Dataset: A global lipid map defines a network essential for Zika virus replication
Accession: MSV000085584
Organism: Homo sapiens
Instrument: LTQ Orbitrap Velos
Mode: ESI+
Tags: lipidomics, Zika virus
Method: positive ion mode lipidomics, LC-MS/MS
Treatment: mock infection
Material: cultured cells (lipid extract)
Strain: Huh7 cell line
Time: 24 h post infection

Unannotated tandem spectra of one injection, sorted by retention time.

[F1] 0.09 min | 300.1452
  [139.0822]=6
  [194.2184]=11
  [216.1646]=6
  [218.2603]=5
  [229.0009]=6
  [241.1452]=5
  [243.0040]=36
  [256.0196]=8
  [258.0638]=9
  [282.1922]=8
  [283.1846]=100
  [285.1621]=10

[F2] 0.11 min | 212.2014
  [151.9428]=8
  [153.1560]=100
  [155.1726]=6
  [178.9634]=7

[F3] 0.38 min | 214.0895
  [130.1192]=19
  [142.1528]=9
  [168.1539]=26
  [186.2202]=25
  [196.2416]=100
  [197.2010]=53

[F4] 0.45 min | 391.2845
  [113.1127]=39
  [149.0555]=100
  [150.0869]=33
  [167.1267]=24
  [167.9367]=42
  [207.1944]=24
  [262.1837]=14
  [270.9190]=9
  [275.9351]=19
  [279.1811]=78
  [280.2369]=86
  [291.0246]=15
  [302.8441]=13
  [304.6730]=8
  [306.9966]=16
  [307.8326]=22
  [309.8340]=19
  [310.9454]=68
  [315.0515]=17
  [328.8768]=34
  [330.0086]=9
  [332.2968]=30
  [334.0479]=12
  [336.2562]=10
  [343.2576]=21
  [348.0685]=17
  [349.0652]=12
  [349.9277]=25
  [356.1726]=8
  [367.0992]=12
  [370.8708]=19
  [372.2774]=11
  [374.2335]=61
  [375.1886]=37
  [384.2441]=37
  [386.3825]=8

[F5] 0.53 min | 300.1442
  [129.0819]=19
  [196.0475]=13
  [208.2625]=8
  [209.1239]=12
  [212.0362]=7
  [214.9325]=29
  [218.9249]=30
  [223.1721]=7
  [229.0011]=22
  [238.0791]=7
  [240.2380]=33
  [242.1960]=8
  [259.0351]=8
  [261.7284]=6
  [265.1763]=27
  [272.0317]=17
  [282.0957]=65
  [283.1596]=100

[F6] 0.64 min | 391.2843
  [114.0638]=11
  [139.0925]=7
  [149.0236]=100
  [150.1682]=32
  [167.1111]=42
  [168.0515]=14
  [257.2119]=9
  [260.1646]=8
  [261.2205]=7
  [262.1729]=15
  [279.2827]=38
  [280.2508]=60
  [291.3007]=25
  [306.9495]=14
  [307.9695]=8
  [310.0312]=22
  [310.9723]=17
  [313.0263]=6
  [314.2373]=18
  [320.3602]=5
  [328.8413]=15
  [330.2035]=12
  [331.1487]=5
  [332.0580]=25
  [333.0397]=35
  [334.2589]=10
  [335.1505]=27
  [348.2717]=22
  [349.3969]=10
  [351.1428]=13
  [357.1763]=10
  [364.0542]=12
  [369.1911]=32
  [374.4592]=73
  [375.2234]=15
  [384.2158]=5

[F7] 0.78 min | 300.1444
  [140.9525]=15
  [146.1318]=5
  [156.9608]=6
  [204.0185]=5
  [210.1492]=20
  [225.0710]=6
  [232.9832]=11
  [242.2809]=7
  [244.8416]=6
  [256.1265]=9
  [257.9208]=14
  [258.8579]=7
  [268.1954]=15
  [280.3518]=7
  [282.2470]=57
  [283.1828]=100
  [284.0584]=5
  [285.3067]=5
  [300.1460]=11

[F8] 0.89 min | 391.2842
  [113.0877]=5
  [149.0402]=87
  [150.0617]=89
  [168.1008]=52
  [172.1059]=7
  [198.1373]=9
  [203.1666]=10
  [233.8591]=9
  [238.9605]=7
  [261.1157]=4
  [262.0573]=12
  [271.0121]=9
  [279.2151]=45
  [280.1300]=100
  [294.9318]=5
  [307.0431]=36
  [308.0527]=12
  [309.8274]=10
  [311.0541]=16
  [321.9401]=5
  [329.0244]=15
  [330.2636]=15
  [332.0793]=18
  [332.9040]=10
  [334.2256]=13
  [335.1788]=11
  [347.8318]=11
  [351.1394]=18
  [351.8747]=15
  [360.1445]=9
  [364.2134]=14
  [367.1443]=12
  [369.3683]=5
  [374.1687]=56
  [375.1347]=28
  [379.8058]=5

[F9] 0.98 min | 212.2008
  [135.9347]=13
  [141.1212]=100
  [142.1373]=12
  [147.1912]=17
  [154.1427]=22
  [170.1149]=41
  [179.1311]=56

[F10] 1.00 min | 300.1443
  [158.1795]=12
  [165.0699]=18
  [194.0312]=13
  [200.0146]=14
  [201.2453]=5
  [214.7574]=9
  [236.2385]=7
  [238.1488]=10
  [241.2090]=31
  [241.9681]=28
  [242.8542]=26
  [254.1805]=6
  [256.1609]=19
  [257.1529]=16
  [258.9355]=15
  [265.1633]=5
  [277.0641]=5
  [281.1971]=21
  [282.2536]=85
  [283.1450]=100

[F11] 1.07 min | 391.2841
  [122.9182]=9
  [149.0913]=91
  [150.1109]=29
  [167.1350]=15
  [168.0114]=32
  [209.0085]=13
  [257.1586]=11
  [262.0823]=31
  [269.1373]=13
  [279.1918]=100
  [280.2581]=83
  [282.9841]=7
  [290.1320]=8
  [293.9016]=8
  [303.0899]=32
  [306.8848]=53
  [310.0315]=17
  [311.0437]=42
  [316.3205]=8
  [328.7948]=25
  [330.1777]=41
  [331.9243]=46
  [332.9419]=58
  [333.9775]=28
  [334.9145]=13
  [346.4083]=7
  [347.3258]=11
  [348.2460]=41
  [353.1621]=25
  [354.0604]=9
  [357.0932]=20
  [364.1341]=18
  [368.9253]=41
  [374.1796]=12
  [374.9755]=50
  [376.2624]=12

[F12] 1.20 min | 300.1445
  [128.0927]=7
  [139.1289]=12
  [174.0462]=13
  [211.1878]=13
  [217.1653]=17
  [226.2234]=7
  [254.2373]=12
  [255.9831]=9
  [272.2485]=9
  [282.2717]=100
  [283.2892]=63

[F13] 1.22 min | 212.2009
  [140.1120]=26
  [141.1194]=25
  [152.1654]=11
  [153.0910]=100
  [166.1278]=7
  [167.0335]=4
  [185.1486]=7

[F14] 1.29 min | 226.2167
  [86.0960]=61
  [148.1634]=7
  [150.1633]=4
  [156.0100]=4
  [168.1590]=42
  [182.0982]=8
  [183.1427]=5
  [184.1830]=27
  [185.1137]=27
  [194.1664]=7
  [208.1814]=100
  [209.1373]=12

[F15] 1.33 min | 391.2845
  [113.1181]=6
  [128.9246]=5
  [144.9646]=4
  [149.0305]=100
  [150.0459]=22
  [167.0661]=10
  [168.0161]=5
  [201.0948]=13
  [231.0578]=5
  [280.0598]=59
  [285.0442]=7
  [302.3141]=12
  [303.1469]=8
  [305.1683]=5
  [306.9721]=13
  [308.0020]=14
  [309.9584]=17
  [311.0243]=15
  [323.0001]=15
  [328.8090]=15
  [330.1558]=5
  [331.7527]=20
  [334.3822]=10
  [335.1467]=7
  [345.0708]=4
  [348.0480]=8
  [350.8080]=8
  [352.9067]=6
  [355.1300]=16
  [374.2034]=30
  [375.0373]=6

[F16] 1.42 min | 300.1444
  [129.1192]=8
  [169.1211]=8
  [188.1013]=7
  [199.0967]=17
  [199.9098]=12
  [215.0381]=10
  [218.9712]=8
  [229.0921]=16
  [232.1891]=7
  [240.1671]=23
  [241.1223]=17
  [241.8884]=64
  [255.1458]=12
  [256.0238]=5
  [282.0708]=26
  [283.2029]=100

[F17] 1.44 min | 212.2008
  [59.0361]=9
  [72.0855]=63
  [100.1365]=19
  [136.0115]=8
  [138.0952]=5
  [141.0941]=26
  [153.1828]=100
  [156.0538]=6
  [170.0584]=5
  [194.1288]=29
  [195.2424]=14

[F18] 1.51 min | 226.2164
  [129.0285]=10
  [136.0193]=6
  [167.1963]=46
  [168.2143]=15
  [180.1950]=10
  [198.1501]=18
  [208.2404]=100
  [209.1377]=25

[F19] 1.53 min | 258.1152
  [136.1509]=9
  [157.1852]=5
  [168.1460]=6
  [199.0571]=24
  [216.1508]=5
  [217.9667]=8
  [234.8451]=9
  [240.2006]=68
  [241.2084]=100

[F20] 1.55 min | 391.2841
  [149.0750]=88
  [150.0327]=55
  [214.9749]=4
  [216.1035]=6
  [225.8385]=7
  [246.0367]=18
  [250.2123]=14
  [256.2727]=9
  [262.1837]=16
  [279.1403]=39
  [280.2795]=100
  [291.0078]=27
  [297.1101]=10
  [302.2180]=24
  [306.8962]=31
  [308.0015]=18
  [310.9532]=38
  [319.9294]=5
  [329.3903]=16
  [330.1857]=6
  [332.1187]=39
  [333.1260]=39
  [334.0866]=30
  [336.2251]=8
  [347.9980]=11
  [349.1475]=7
  [350.2895]=28
  [351.2539]=29
  [357.2650]=5
  [360.3742]=11
  [365.8930]=10
  [369.1756]=9
  [374.2651]=100
  [375.2128]=26
  [384.0889]=18
  [386.9447]=13

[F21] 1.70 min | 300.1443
  [145.0436]=6
  [168.2100]=7
  [198.1506]=8
  [205.2607]=9
  [209.9372]=14
  [218.7892]=11
  [238.0906]=4
  [240.9960]=16
  [255.9280]=15
  [277.9019]=4
  [282.2677]=45
  [283.1915]=100

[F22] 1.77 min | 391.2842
  [113.0899]=36
  [149.1648]=82
  [150.0335]=41
  [167.0443]=9
  [184.1703]=23
  [222.1368]=7
  [230.0824]=8
  [261.1079]=6
  [279.1727]=72
  [280.0331]=100
  [281.2479]=10
  [293.9069]=10
  [297.2806]=12
  [303.9006]=10
  [306.9280]=22
  [307.9545]=19
  [310.3413]=29
  [310.9921]=23
  [313.2195]=10
  [329.0576]=21
  [330.1016]=31
  [332.0699]=9
  [332.9881]=8
  [333.9819]=13
  [334.9485]=7
  [336.1237]=14
  [337.1060]=16
  [346.1866]=11
  [347.9547]=11
  [349.3529]=13
  [350.2152]=10
  [356.8624]=7
  [363.0854]=10
  [369.1936]=10
  [374.3811]=62
  [375.3386]=45

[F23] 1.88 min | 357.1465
  [103.1271]=8
  [139.9779]=11
  [196.1809]=6
  [198.0117]=8
  [213.0238]=16
  [227.2390]=12
  [239.2996]=14
  [244.0228]=12
  [255.2556]=34
  [268.9836]=12
  [272.0860]=12
  [275.0390]=54
  [277.0987]=8
  [282.1194]=11
  [283.2047]=25
  [287.6910]=28
  [297.1894]=70
  [298.1127]=35
  [299.1964]=100
  [309.2542]=25
  [315.1124]=11
  [318.2510]=10
  [321.3307]=22
  [330.1814]=13
  [330.8165]=11
  [339.3027]=98
  [340.1157]=33
  [348.2420]=41

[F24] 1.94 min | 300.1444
  [157.9834]=11
  [160.0117]=14
  [168.0633]=10
  [212.1552]=11
  [214.9845]=12
  [218.8812]=6
  [221.0493]=9
  [236.9531]=18
  [240.1037]=12
  [240.9636]=22
  [242.2038]=5
  [245.1434]=10
  [255.8121]=15
  [258.1010]=19
  [258.9680]=16
  [260.0198]=13
  [265.2689]=7
  [282.2355]=63
  [283.1126]=100

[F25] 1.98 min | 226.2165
  [83.1096]=13
  [86.1221]=44
  [113.0826]=11
  [125.0931]=5
  [129.0197]=9
  [140.1329]=14
  [141.1236]=15
  [155.0093]=8
  [166.1507]=40
  [167.2007]=100
  [168.0937]=39
  [181.1885]=30
  [183.1680]=24
  [184.1743]=9
  [193.2248]=6
  [208.1994]=52
  [209.2024]=32

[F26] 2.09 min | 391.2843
  [113.0899]=44
  [114.0925]=15
  [128.9443]=17
  [149.1033]=100
  [149.9340]=14
  [166.9962]=40
  [177.1983]=17
  [217.1801]=13
  [231.0097]=15
  [239.9520]=18
  [241.0155]=14
  [253.1605]=11
  [261.2870]=20
  [263.1300]=11
  [269.0129]=17
  [280.1794]=77
  [307.9007]=9
  [308.9347]=13
  [310.1003]=13
  [310.9073]=91
  [313.1678]=15
  [321.2097]=10
  [328.8923]=16
  [330.2170]=47
  [331.0345]=18
  [332.0124]=25
  [333.1755]=53
  [334.0445]=41
  [334.9339]=30
  [336.3795]=17
  [347.9153]=23
  [369.1825]=25
  [371.9018]=10
  [374.2595]=64
  [375.2200]=18
  [384.2124]=32

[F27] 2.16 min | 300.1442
  [112.1038]=6
  [142.1688]=13
  [198.0636]=14
  [199.2378]=7
  [200.2543]=5
  [214.1607]=11
  [220.8859]=11
  [239.8802]=13
  [241.0763]=45
  [242.1812]=37
  [243.1955]=29
  [256.0860]=11
  [257.1672]=19
  [258.9163]=24
  [259.8349]=17
  [263.9756]=5
  [272.9799]=5
  [274.1704]=14
  [282.1922]=50
  [283.2231]=100

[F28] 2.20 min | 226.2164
  [82.1050]=9
  [169.2004]=8
  [183.2169]=8
  [209.2421]=100

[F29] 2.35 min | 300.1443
  [195.0186]=15
  [240.1696]=8
  [243.1316]=5
  [282.1373]=21
  [283.1976]=100

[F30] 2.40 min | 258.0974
  [104.1427]=19
  [136.9942]=5
  [142.1780]=39
  [143.1862]=17
  [144.0059]=11
  [168.1482]=14
  [172.2090]=4
  [185.1086]=11
  [196.2245]=10
  [198.2333]=26
  [198.9911]=14
  [200.8027]=26
  [202.1487]=8
  [216.9483]=17
  [219.9585]=5
  [223.1852]=7
  [226.2039]=18
  [239.2719]=5
  [240.2743]=100
  [241.1417]=40

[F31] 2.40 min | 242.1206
  [106.0646]=1
  [142.9383]=3
  [166.0627]=3
  [184.0733]=4
  [214.2160]=2
  [224.1997]=1
  [242.1205]=100

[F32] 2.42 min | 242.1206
  [92.1060]=4
  [102.0824]=4
  [123.0726]=15
  [139.1060]=6
  [156.1623]=9
  [180.0830]=6
  [182.1559]=12
  [182.8980]=7
  [184.0767]=33
  [196.1353]=5
  [200.0881]=28
  [202.1691]=8
  [204.9939]=6
  [210.1052]=14
  [212.1544]=19
  [214.2148]=76
  [224.1105]=100
  [225.1114]=38

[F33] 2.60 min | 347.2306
  [113.1273]=6
  [117.1149]=33
  [119.0042]=7
  [128.9591]=14
  [139.1278]=17
  [156.9749]=12
  [167.1128]=15
  [205.1035]=29
  [206.2608]=6
  [212.2605]=12
  [215.1926]=8
  [232.9090]=5
  [262.8741]=13
  [265.0250]=36
  [268.1027]=8
  [275.0415]=15
  [280.9517]=9
  [286.3084]=4
  [290.3616]=10
  [299.2309]=23
  [301.2962]=11
  [303.2925]=22
  [315.3721]=26
  [323.2833]=8
  [329.1833]=100
  [338.7703]=42

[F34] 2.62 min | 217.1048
  [129.0822]=5
  [135.1692]=4
  [144.1038]=12
  [147.1357]=6
  [158.1449]=100
  [173.0557]=37
  [199.1947]=80

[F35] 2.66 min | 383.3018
  [111.9651]=7
  [128.9536]=100
  [129.0681]=7
  [192.9631]=13
  [197.0900]=8
  [203.1670]=8
  [218.9433]=30
  [225.0645]=9
  [234.9183]=13
  [260.9346]=12
  [269.1444]=8
  [281.9911]=9
  [290.2155]=11
  [297.3328]=9
  [300.9469]=38
  [340.8859]=17
  [353.4091]=9

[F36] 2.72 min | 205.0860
  [141.1461]=17
  [148.9290]=100
  [163.1652]=14
  [169.0597]=5
  [187.9682]=7

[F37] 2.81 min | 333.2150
  [129.1358]=7
  [166.9893]=7
  [172.0990]=13
  [176.0468]=6
  [181.2268]=7
  [189.1331]=4
  [192.2039]=5
  [207.1360]=10
  [213.1625]=12
  [221.1331]=4
  [223.2763]=5
  [249.1107]=21
  [250.9929]=100
  [257.1234]=8
  [258.0260]=14
  [271.2639]=11
  [283.0507]=9
  [285.8405]=5
  [291.0886]=19
  [301.1938]=5
  [315.0638]=54

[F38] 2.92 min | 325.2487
  [255.2589]=10
  [262.2910]=4
  [272.2449]=19
  [273.2144]=18
  [290.2057]=100
  [291.2459]=10
  [307.2615]=31
  [308.2324]=61

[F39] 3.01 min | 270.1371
  [88.1025]=6
  [103.0917]=25
  [113.0192]=5
  [120.0924]=30
  [121.0461]=5
  [127.1450]=17
  [139.0746]=25
  [157.1048]=6
  [165.1913]=7
  [183.0208]=6
  [187.0804]=11
  [188.8668]=14
  [202.9467]=22
  [209.0889]=68
  [210.1800]=21
  [211.2072]=8
  [211.9909]=12
  [224.1452]=17
  [226.1437]=5
  [227.1001]=12
  [228.1411]=5
  [234.2439]=19
  [252.2547]=100
  [253.1865]=62

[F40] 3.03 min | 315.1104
  [112.0014]=5
  [113.0867]=13
  [133.1560]=7
  [147.1292]=37
  [157.0961]=16
  [159.1543]=4
  [165.2008]=12
  [187.1538]=11
  [213.1845]=14
  [216.1022]=13
  [217.1903]=10
  [227.2786]=31
  [230.1661]=11
  [231.1557]=5
  [233.0102]=6
  [234.2569]=5
  [241.0976]=26
  [242.2841]=25
  [245.8564]=8
  [250.2539]=8
  [255.1123]=34
  [255.9967]=31
  [257.3214]=59
  [269.2580]=61
  [279.1370]=28
  [288.0486]=7
  [289.1748]=4
  [297.1215]=100
  [298.2831]=71
